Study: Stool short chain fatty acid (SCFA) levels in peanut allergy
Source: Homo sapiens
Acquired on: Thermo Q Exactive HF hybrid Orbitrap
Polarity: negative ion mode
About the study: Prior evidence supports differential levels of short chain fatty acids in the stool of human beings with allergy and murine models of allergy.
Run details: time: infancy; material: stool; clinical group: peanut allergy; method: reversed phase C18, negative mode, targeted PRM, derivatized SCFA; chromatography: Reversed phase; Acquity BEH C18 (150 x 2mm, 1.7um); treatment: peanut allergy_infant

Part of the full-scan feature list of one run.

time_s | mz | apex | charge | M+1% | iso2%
492 | 334.0250 | 2.8e4 | - | - | -
492 | 361.0825 | 2.3e4 | - | - | -
492 | 196.9465 | 2.1e4 | - | - | -
493 | 248.9188 | 3.2e4 | - | - | -
493 | 361.9981 | 3.1e4 | - | - | -
493 | 329.0280 | 3.0e4 | - | - | -
493 | 289.1001 | 3.0e4 | - | - | -
493 | 196.9757 | 2.7e4 | - | - | -
493 | 225.5717 | 2.7e4 | - | - | -
493 | 332.9221 | 2.6e4 | - | - | -
493 | 288.9366 | 2.4e4 | - | - | -
493 | 218.9819 | 2.2e4 | - | - | -
493 | 436.0220 | 2.1e4 | - | - | -
493 | 263.0051 | 2.0e4 | - | - | -
493 | 343.9063 | 1.7e4 | - | - | -
493 | 326.9037 | 3.1e4 | - | - | -
493 | 264.0782 | 3.0e4 | - | - | -
493 | 325.0323 | 2.5e4 | - | - | -
493 | 260.0776 | 2.4e4 | - | - | -
493 | 174.9142 | 1.9e4 | - | - | -
494 | 186.9289 | 2.9e4 | - | - | -
494 | 259.0624 | 2.6e4 | - | - | -
494 | 324.0137 | 2.7e4 | - | - | -
494 | 442.8944 | 2.1e4 | - | - | -
494 | 312.1204 | 2.2e4 | - | - | -
494 | 340.0243 | 1.5e4 | - | - | -
495 | 319.9871 | 2.9e4 | - | - | -
495 | 343.8673 | 2.0e4 | - | - | -
495 | 154.8976 | 1.6e4 | - | - | -
495 | 180.9288 | 9.3e3 | - | - | -
495 | 231.3308 | 2.2e4 | - | - | -
495 | 226.9178 | 2.0e4 | - | - | -
495 | 277.8769 | 1.6e4 | - | - | -
495 | 241.0538 | 1.5e4 | - | - | -
495 | 168.0294 | 1.2e4 | - | - | -
495 | 342.9477 | 1.2e4 | - | - | -
495 | 234.5421 | 1.2e4 | - | - | -
495 | 327.9741 | 1.1e4 | - | - | -
495 | 327.9214 | 2.6e4 | - | - | -
495 | 271.9213 | 2.5e4 | - | - | -
495 | 176.8166 | 1.8e4 | - | - | -
495 | 214.1071 | 1.4e4 | - | - | -
495 | 190.9040 | 1.2e4 | - | - | -
495 | 200.9328 | 2.0e4 | - | - | -
495 | 324.9428 | 1.6e4 | - | - | -
495 | 182.8994 | 1.5e4 | - | - | -
495 | 229.8741 | 1.2e4 | - | - | -
495 | 292.9091 | 1.1e4 | - | - | -
495 | 429.8599 | 1.1e4 | - | - | -
496 | 494.1202 | 1.9e4 | - | - | -
496 | 182.9767 | 1.6e4 | - | - | -
496 | 188.9325 | 7.6e3 | - | - | -
496 | 182.9879 | 8.3e3 | - | - | -
496 | 163.9406 | 8.2e3 | - | - | -
496 | 204.9663 | 6.1e3 | - | - | -
496 | 239.1287 | 6.1e3 | - | - | -
496 | 257.9190 | 1.6e4 | - | - | -
496 | 172.9364 | 1.6e4 | - | - | -
496 | 204.9562 | 6.5e3 | - | - | -
497 | 154.9178 | 1.4e4 | - | - | -
497 | 181.9168 | 1.1e4 | - | - | -
497 | 178.8147 | 1.9e4 | - | - | -
497 | 294.8853 | 7.4e3 | - | - | -
497 | 402.8991 | 5.2e3 | - | - | -
497 | 292.8706 | 5.2e3 | - | - | -
497 | 445.1118 | 3.2e4 | 1 | 21 | -
497 | 250.1449 | 1.5e4 | - | - | -
497 | 222.9155 | 1.2e4 | - | - | -
498 | 310.1603 | 1.7e4 | - | - | -
498 | 320.9039 | 8.7e3 | - | - | -
498 | 369.1380 | 5.7e3 | - | - | -
498 | 352.8539 | 2.7e4 | - | - | -
498 | 309.8798 | 1.3e4 | - | - | -
498 | 399.9202 | 9.7e3 | - | - | -
498 | 218.9701 | 9.1e3 | - | - | -
498 | 156.8946 | 8.8e3 | - | - | -
498 | 198.0788 | 7.6e3 | - | - | -
498 | 209.9186 | 7.6e3 | - | - | -
498 | 437.8489 | 6.1e3 | - | - | -
498 | 444.8916 | 5.4e3 | - | - | -
498 | 350.1473 | 5.4e3 | - | - | -
498 | 316.8970 | 5.4e3 | - | - | -
498 | 249.9346 | 7.3e3 | - | - | -
498 | 259.9094 | 6.2e3 | - | - | -
498 | 171.8309 | 5.7e3 | - | - | -
498 | 201.0764 | 5.3e3 | - | - | -
498 | 239.9349 | 5.1e3 | - | - | -
499 | 280.0576 | 9.5e3 | - | - | -
499 | 297.1167 | 1.6e4 | - | - | -
499 | 248.0677 | 8.4e3 | - | - | -
499 | 160.8412 | 6.6e3 | - | - | -
499 | 201.9319 | 5.9e3 | - | - | -
499 | 242.8747 | 8.8e3 | - | - | -
499 | 358.8612 | 5.8e3 | - | - | -
499 | 440.1943 | 8.4e3 | - | - | -
499 | 222.9110 | 5.4e3 | - | - | -
500 | 284.9249 | 7.8e3 | - | - | -
500 | 243.9561 | 6.2e3 | - | - | -
500 | 386.8626 | 5.5e3 | - | - | -
500 | 187.0137 | 5.4e3 | - | - | -
500 | 228.1602 | 3.1e4 | 1 | 15 | -
500 | 174.9965 | 1.4e4 | - | - | -
500 | 235.9903 | 9.5e3 | - | - | -
500 | 160.8919 | 6.0e3 | - | - | -
500 | 273.9235 | 5.3e3 | - | - | -
500 | 313.1118 | 3.1e4 | 1 | 19 | -
500 | 323.0573 | 2.4e4 | - | - | -
500 | 339.9086 | 1.0e4 | - | - | -
500 | 299.0266 | 8.2e3 | - | - | -
500 | 345.9020 | 5.1e3 | - | - | -
500 | 398.8869 | 6.3e3 | - | - | -
500 | 288.9006 | 6.1e3 | - | - | -
500 | 267.8870 | 5.6e3 | - | - | -
501 | 225.0485 | 9.5e3 | - | - | -
501 | 174.0014 | 8.5e3 | - | - | -
501 | 180.9294 | 7.4e3 | - | - | -
501 | 266.9240 | 2.9e4 | - | - | -
501 | 307.1414 | 2.2e4 | - | - | -
501 | 174.9152 | 1.1e4 | - | - | -
501 | 280.0941 | 1.5e4 | - | - | -
501 | 294.1099 | 9.2e3 | - | - | -
501 | 165.0549 | 6.2e3 | - | - | -
501 | 282.9537 | 5.6e3 | - | - | -
502 | 385.1695 | 8.0e3 | - | - | -
502 | 309.8703 | 6.3e3 | - | - | -
502 | 385.1159 | 1.2e4 | - | - | -
502 | 402.1058 | 7.1e3 | - | - | -
502 | 356.1622 | 5.2e3 | - | - | -
503 | 249.9346 | 6.1e3 | - | - | -
503 | 271.1191 | 5.4e3 | - | - | -
503 | 228.0956 | 5.1e3 | - | - | -
503 | 339.1094 | 8.6e3 | - | - | -
503 | 207.0659 | 1.0e4 | - | - | -
503 | 341.1066 | 1.0e4 | - | - | -
503 | 261.0592 | 7.8e3 | - | - | -
503 | 370.8869 | 1.3e4 | - | - | -
503 | 257.1396 | 1.2e4 | - | - | -
503 | 244.8881 | 5.8e3 | - | - | -
504 | 458.2053 | 6.1e3 | - | - | -
504 | 355.1953 | 5.8e3 | - | - | -
504 | 160.8412 | 5.4e3 | - | - | -
504 | 425.1258 | 8.7e3 | - | - | -
504 | 417.9255 | 5.4e3 | - | - | -
504 | 171.8313 | 7.8e3 | - | - | -
504 | 358.1416 | 1.5e4 | - | - | -
504 | 174.9141 | 1.4e4 | - | - | -
504 | 352.1747 | 9.6e3 | - | - | -
504 | 166.9259 | 7.6e3 | - | - | -
504 | 365.8894 | 7.3e3 | - | - | -
504 | 197.0814 | 5.6e3 | - | - | -
504 | 266.9102 | 5.3e3 | - | - | -
505 | 325.1117 | 9.2e3 | - | - | -
505 | 235.8617 | 9.0e3 | - | - | -
505 | 200.9859 | 9.0e3 | - | - | -
505 | 339.1274 | 5.4e3 | - | - | -
505 | 379.1937 | 1.4e4 | - | - | -
505 | 209.8334 | 1.4e4 | - | - | -
505 | 315.1916 | 9.7e3 | - | - | -
505 | 234.1580 | 7.2e3 | - | - | -
505 | 384.1856 | 6.3e3 | - | - | -
505 | 442.2099 | 5.6e3 | - | - | -
505 | 314.9243 | 5.2e3 | - | - | -
505 | 385.9763 | 1.3e4 | - | - | -
505 | 279.9548 | 8.0e3 | - | - | -
505 | 195.0600 | 6.7e3 | - | - | -
505 | 401.1472 | 5.9e3 | - | - | -
506 | 259.1552 | 1.1e4 | - | - | -
506 | 319.1413 | 7.0e3 | - | - | -
506 | 227.1286 | 6.6e3 | - | - | -
506 | 254.9057 | 6.5e3 | - | - | -
506 | 427.1800 | 6.1e3 | - | - | -
506 | 179.9021 | 5.5e3 | - | - | -
506 | 267.8481 | 9.7e3 | - | - | -
506 | 377.8673 | 5.9e3 | - | - | -
506 | 392.8700 | 5.9e3 | - | - | -
506 | 401.0954 | 7.8e3 | - | - | -
506 | 169.0499 | 5.5e3 | - | - | -
506 | 180.9298 | 6.7e3 | - | - | -
506 | 433.1283 | 5.1e3 | - | - | -
507 | 171.8309 | 7.2e3 | - | - | -
507 | 387.8760 | 5.3e3 | - | - | -
507 | 365.1470 | 1.2e4 | - | - | -
507 | 385.9393 | 5.8e3 | - | - | -
507 | 453.0937 | 1.1e4 | - | - | -
507 | 485.1046 | 9.3e3 | - | - | -
507 | 238.0468 | 6.4e3 | - | - | -
507 | 237.9243 | 5.1e3 | - | - | -
508 | 185.0813 | 1.2e4 | - | - | -
508 | 316.8971 | 6.0e3 | - | - | -
508 | 468.8972 | 5.7e3 | - | - | -
508 | 385.1521 | 1.6e4 | - | - | -
508 | 356.9244 | 6.7e3 | - | - | -
508 | 480.1127 | 6.4e3 | - | - | -
509 | 411.1464 | 1.9e4 | 1 | 22 | -
509 | 345.9020 | 6.1e3 | - | - | -
509 | 210.9496 | 5.5e3 | - | - | -
509 | 179.0343 | 5.2e3 | - | - | -
509 | 179.9805 | 5.2e3 | - | - | -
509 | 388.1710 | 1.5e4 | - | - | -
509 | 242.8748 | 8.1e3 | - | - | -
